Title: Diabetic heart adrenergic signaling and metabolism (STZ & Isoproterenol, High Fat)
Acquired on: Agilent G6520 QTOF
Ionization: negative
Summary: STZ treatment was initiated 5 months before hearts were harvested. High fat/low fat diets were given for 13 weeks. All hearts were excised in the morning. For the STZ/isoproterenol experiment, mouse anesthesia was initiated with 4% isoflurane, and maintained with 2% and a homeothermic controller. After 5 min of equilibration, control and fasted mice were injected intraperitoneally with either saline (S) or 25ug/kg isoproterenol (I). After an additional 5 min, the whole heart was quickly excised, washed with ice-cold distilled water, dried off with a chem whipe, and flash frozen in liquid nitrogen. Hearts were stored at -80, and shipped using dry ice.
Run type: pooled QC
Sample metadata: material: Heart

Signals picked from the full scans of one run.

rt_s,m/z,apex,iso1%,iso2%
660,322.064,2.0e4,19,7
660,445.183,1.4e4,26,-
660,276.050,8.2e3,13,37
660,254.068,6.9e3,11,37
660,240.074,6.7e3,-,-
660,549.154,5.8e3,29,13
661,88.035,6.7e3,-,-
661,452.160,5.4e3,36,13
664,122.960,6.6e3,-,-
667,309.099,3.6e4,15,7
671,128.028,5.2e4,7,1
671,150.009,5.1e3,-,-
683,469.083,6.4e3,-,-
688,173.095,1.5e4,9,-
688,131.075,4.9e3,11,-
692,217.072,1.3e4,-,-
710,225.088,1.4e4,14,-
711,151.017,1.5e5,7,-
712,108.013,8.7e3,7,-
732,135.022,6.0e4,5,1
732,381.069,5.5e3,21,-
732,279.040,5.1e3,-,-
744,245.031,2.3e4,8,8
748,746.486,5.9e3,-,-
751,145.089,1.7e4,-,-
752,286.047,3.0e4,11,7
752,166.008,9.5e3,-,-
771,59.010,8.9e3,-,-
775,236.850,1.2e4,-,-
777,220.876,1.0e4,4,19
797,324.080,7.2e3,14,-
803,154.910,5.3e3,-,-
825,167.012,1.9e4,-,-
835,169.977,3.4e4,5,10
835,362.948,8.1e3,12,18
835,340.967,7.2e3,-,-
835,378.923,7.1e3,-,-
836,303.010,3.5e4,10,9
836,287.037,1.7e4,11,4
836,154.004,1.7e4,-,-
836,324.992,5.9e3,-,-
837,132.023,2.7e5,5,1
837,114.997,1.7e4,7,-
837,114.013,7.9e3,-,-
837,88.035,5.0e3,-,-
839,317.026,3.7e4,12,10
839,354.982,1.2e4,-,-
839,339.007,9.0e3,13,-
839,376.962,8.4e3,10,-
839,392.938,7.5e3,13,26
840,301.052,1.6e4,10,-
843,146.038,5.9e5,6,1
843,102.050,7.5e4,8,1
843,353.022,2.0e4,15,-
843,375.003,7.0e3,11,-
844,128.028,8.1e4,-,-
844,331.041,7.0e4,12,9
844,315.067,2.9e4,13,-
844,368.996,2.5e4,13,16
844,390.977,1.6e4,13,-
844,406.951,1.4e4,15,24
845,183.992,5.4e4,7,9
845,129.028,5.7e3,18,-
846,168.018,2.6e4,8,-
848,257.922,5.0e3,-,-
855,236.850,6.1e3,-,-
863,428.010,6.6e3,16,-
865,220.876,6.8e3,-,-
866,540.033,3.3e4,20,6
866,577.988,6.9e3,22,-
903,239.023,6.3e3,9,-
923,445.035,1.9e4,14,3
938,168.033,6.3e3,-,-
939,306.062,7.9e4,-,-
939,344.017,7.6e3,-,-
939,308.061,5.2e3,-,-
942,307.065,1.1e4,-,-
943,328.043,6.2e3,-,-
974,140.003,1.1e4,-,-
1088,208.924,5.2e3,-,-
1091,425.063,9.3e3,18,14
1097,286.899,7.0e3,-,-
1100,232.913,2.0e4,-,-
1104,318.062,1.9e4,17,-
1104,329.016,5.8e3,12,-
1109,154.938,6.1e3,-,-
1113,224.012,4.5e4,8,6
1113,124.000,1.5e4,5,6
1119,188.046,6.4e3,-,-
1122,613.117,6.9e3,29,9
1125,174.031,6.8e4,14,2
1125,130.043,1.6e4,-,-
1128,606.051,3.2e4,23,6
1131,399.083,2.9e4,17,8
1131,147.021,2.1e4,-,-
1131,82.061,5.1e3,-,-
1132,129.011,7.4e3,-,-
1135,187.087,7.8e3,9,-
1135,117.011,7.0e3,8,-
1138,135.021,1.6e4,6,82
1139,275.009,8.7e4,9,4
1139,114.996,7.8e4,5,-
1139,279.022,1.1e4,9,-
1139,308.978,6.7e3,17,15
1140,133.006,2.1e5,5,-
1140,274.012,2.1e4,-,-
1140,71.009,1.7e4,4,-
1142,236.976,1.3e4,-,-
1151,560.058,3.9e4,19,6
1152,314.951,7.9e3,-,-
1155,138.971,1.4e4,3,-
1155,384.950,1.1e4,17,-
1155,270.955,7.8e3,13,-
1156,229.000,9.0e4,6,-
1156,96.963,2.2e4,-,-
1156,459.012,2.2e4,14,-
1156,306.975,7.2e3,12,-
1157,78.954,5.0e3,-,-
1158,401.009,2.5e4,10,-
1159,212.952,5.9e3,-,-
1160,170.997,9.8e4,4,-
1160,343.005,1.7e4,11,-
1161,326.946,1.7e4,14,13
1161,248.971,5.9e3,-,-
1162,784.121,3.9e4,33,8
1163,265.030,1.5e4,-,-
1164,289.019,9.6e3,-,-
1166,259.010,6.7e4,8,3
1166,357.074,3.0e4,17,8
1166,489.022,5.8e3,-,-
1167,210.990,7.1e3,-,-
1170,382.084,6.7e4,17,4
1174,309.088,8.4e3,13,7
1174,118.935,5.0e3,-,-
1176,322.030,6.3e3,-,-
1176,709.085,5.7e3,30,27
1179,323.015,3.7e4,15,4
1179,305.055,1.4e4,31,-
1179,306.062,1.2e4,-,-
1179,649.077,7.8e3,30,22
1179,304.047,7.6e3,-,-
1180,611.123,1.8e5,25,14
1181,633.104,2.2e4,28,14
1184,288.935,9.2e3,19,10
1188,232.913,1.6e4,-,-
1189,286.899,5.8e3,-,-
1197,403.998,9.9e3,16,94
1199,368.022,2.2e4,14,3
1199,210.991,5.4e3,9,-
1199,731.050,5.0e3,29,-
1200,361.060,2.4e4,-,-
1200,501.992,2.0e4,22,-
1200,715.076,1.3e4,29,11
1200,383.996,8.7e3,-,-
1200,134.039,8.3e3,-,-
1201,346.042,5.8e5,12,2
1201,693.095,7.6e4,25,6
1201,424.016,2.0e4,19,-
1201,708.113,6.3e3,21,-
1204,558.044,2.0e4,17,-
1204,465.997,1.3e4,15,-
1204,503.980,8.6e3,19,10
1205,444.015,4.7e4,14,-
1206,563.967,6.7e3,13,-
1208,112.930,3.2e4,-,-
1210,176.927,1.0e4,-,-
1212,198.908,9.6e3,-,-
1214,334.864,6.5e3,8,-
1215,194.935,5.1e3,-,-
1216,236.892,1.6e4,-,-
1216,314.874,9.0e3,-,-
1217,216.917,1.6e4,-,-
1218,254.902,9.7e3,-,-
1220,174.937,1.2e4,-,-
1221,78.954,5.0e3,-,-
1227,296.858,7.0e3,-,-
1246,294.868,6.1e3,-,-
1246,252.912,5.8e3,-,-
1247,234.902,1.5e4,-,-
1248,312.878,9.4e3,21,-
1250,291.070,5.3e3,-,-
1258,306.063,6.2e3,-,-
1274,232.913,2.2e4,-,-
1274,286.898,7.2e3,-,-
1280,384.017,5.3e3,-,-
1281,362.035,6.1e4,15,3
1281,272.870,1.3e4,-,-
1282,194.896,2.2e4,-,-
1282,176.886,5.4e3,14,-
1283,710.071,1.0e4,25,8
1288,502.975,2.4e4,23,-
1288,404.982,6.9e3,-,-
1289,717.043,1.9e4,29,-
1290,695.062,9.3e4,25,7
1290,425.000,2.5e4,19,-
1290,384.979,1.3e4,-,-
1290,1043.098,7.5e3,42,14
1290,562.940,5.9e3,-,-
1291,347.025,6.4e5,12,2
1291,406.986,1.3e4,-,-
1291,135.023,8.9e3,6,-
1291,733.017,5.8e3,31,-
1292,210.990,6.3e3,8,-
1293,369.006,4.1e4,14,-
1294,580.950,5.5e3,-,-
1300,446.948,2.4e4,22,9
1302,134.887,1.7e4,-,-
1302,195.895,9.6e3,-,-
1302,116.922,9.4e3,-,-
1302,136.884,6.2e3,15,-
1302,273.870,6.0e3,-,-
1303,194.895,5.3e4,-,-
1303,272.870,2.8e4,-,-
1303,176.886,1.1e4,-,-
1305,350.845,5.6e3,36,24
1311,289.054,7.1e4,12,3
1311,271.044,5.8e4,12,3
1311,405.056,8.2e3,13,-
1311,336.003,6.5e3,-,-
1311,155.037,5.1e3,-,-
1313,662.133,2.0e4,26,16
1313,358.021,1.2e4,17,-
1313,588.121,5.4e3,26,-
1314,298.056,1.6e5,10,2
1314,597.123,6.6e3,21,-
1314,320.038,6.4e3,-,-
1314,330.561,6.2e3,23,-
1315,435.995,5.5e3,23,13
1325,286.898,6.2e3,-,-
1327,175.027,5.4e3,14,-
1328,232.913,2.0e4,-,-
1332,205.024,9.4e3,8,-
1339,197.029,1.6e4,-,-
1339,293.983,9.1e3,-,-
1340,111.002,4.2e4,7,-
1340,172.996,5.2e3,-,-
1340,374.954,5.0e3,15,-
1341,191.009,2.0e5,7,2
1341,294.980,3.4e4,14,-
1341,129.011,7.8e3,-,-
1343,372.955,4.2e4,21,-
1343,450.929,6.6e3,-,-
1344,411.060,5.5e3,18,11
1347,371.958,9.9e3,-,-
1356,196.965,5.5e3,-,-
1435,426.005,9.7e4,13,3
1435,447.986,1.0e4,19,-
1443,338.974,8.7e3,10,7
1471,230.519,3.4e4,20,-
1471,208.524,6.3e3,-,-
1473,462.048,1.1e5,17,4
1473,308.494,1.6e4,15,-
1473,484.030,1.5e4,19,4
1473,522.012,6.4e3,24,9
1473,134.039,6.3e3,-,-
1473,292.878,5.5e3,-,-
1474,260.501,9.1e3,32,-
1476,308.994,5.1e3,48,-
1520,154.938,1.1e4,-,-
1564,426.004,1.9e4,13,-
1568,336.884,5.9e3,-,-
1574,172.948,1.6e4,-,-
1577,258.909,7.3e3,-,-
1601,232.913,2.4e4,-,-
1605,286.899,8.1e3,-,-
1608,208.924,5.4e3,-,-
1612,289.044,6.9e3,26,-
1613,325.019,8.4e3,21,39
1613,59.010,8.1e3,-,-
1614,211.069,3.2e4,16,5
1614,93.029,2.3e4,8,-
1614,271.088,9.7e3,20,8
1615,635.294,7.5e3,34,-
1617,565.252,7.1e3,30,-
1621,248.962,5.8e3,-,-
1622,591.269,7.8e3,30,-
1625,285.086,1.3e4,25,11
1627,637.307,1.3e4,40,15
1630,567.266,5.7e3,34,15
1635,265.135,1.2e4,10,-
1635,593.281,8.7e3,35,15
1637,617.283,6.7e3,39,-
1638,643.296,1.1e4,38,17
1640,465.113,8.0e3,40,-
1640,519.090,7.5e3,39,-
1641,619.296,2.7e4,35,-
1643,279.220,1.4e4,21,-
1643,421.210,1.3e4,23,10
1644,293.166,5.0e3,19,-
1647,325.169,5.1e3,24,-
1648,441.115,6.6e4,32,44
1648,465.139,5.8e3,-,-
1649,405.139,5.7e4,32,12
1651,255.221,2.3e4,21,3
1652,281.235,1.1e4,24,-
1661,595.296,6.0e3,38,18
1666,621.311,3.6e4,34,14
1670,283.251,1.2e4,20,-
1670,515.132,5.8e3,44,64
1680,762.480,1.3e4,-,-
1680,883.503,5.5e3,-,-
1682,859.503,8.4e3,-,-
1684,788.495,1.5e4,-,-
1684,763.483,6.5e3,-,-
1685,971.472,5.6e3,53,-
1691,747.490,5.4e4,-,-
1691,749.494,7.2e3,-,-
1692,789.498,7.7e3,-,-
1696,748.493,2.3e4,-,-
1700,895.560,6.7e3,-,-
1702,892.575,5.7e3,-,-
1706,894.558,1.2e4,-,-
1707,599.209,1.3e4,51,26
1708,635.185,4.1e4,53,55
1710,871.524,1.3e4,-,-
1710,923.473,1.3e4,54,19
1710,872.517,6.9e3,-,-
1711,331.253,4.9e3,-,-
1730,790.492,5.1e3,47,-
1757,909.518,8.6e4,54,18
1766,773.505,3.3e4,43,-
1787,886.524,1.6e5,32,-
1788,912.536,6.3e3,-,-
1792,885.521,3.1e5,-,-
1792,888.529,1.1e4,-,-
1794,829.256,5.2e3,57,-
1799,793.281,5.7e3,-,-
1824,738.480,6.5e3,52,-
1832,836.507,1.2e4,-,-
1834,746.487,5.7e4,-,-
1835,834.500,6.9e4,52,-
1839,764.496,1.3e4,49,-
1860,772.501,3.5e4,-,-
1861,794.525,7.4e3,-,-
1862,714.481,8.0e3,-,-
1873,740.496,8.2e3,-,-
1885,776.498,7.9e3,52,-
1896,862.522,1.3e4,-,-
1897,722.486,1.4e4,58,-
1900,868.565,8.6e3,-,-
1902,870.556,1.7e4,-,-
1912,861.519,2.5e4,-,-
1915,748.500,1.9e4,60,23
1941,846.556,2.3e4,-,-
1941,844.561,1.4e4,56,-
1945,847.558,1.2e4,-,-
1945,822.533,5.5e3,-,-
1946,821.542,6.8e3,-,-
1950,820.540,1.3e4,-,-
1951,760.500,6.4e3,-,-
1953,725.488,6.0e3,61,-
1979,628.520,6.5e3,45,-
1985,887.535,1.9e4,-,-
1986,775.520,6.9e3,-,-
1997,888.538,1.0e4,-,-
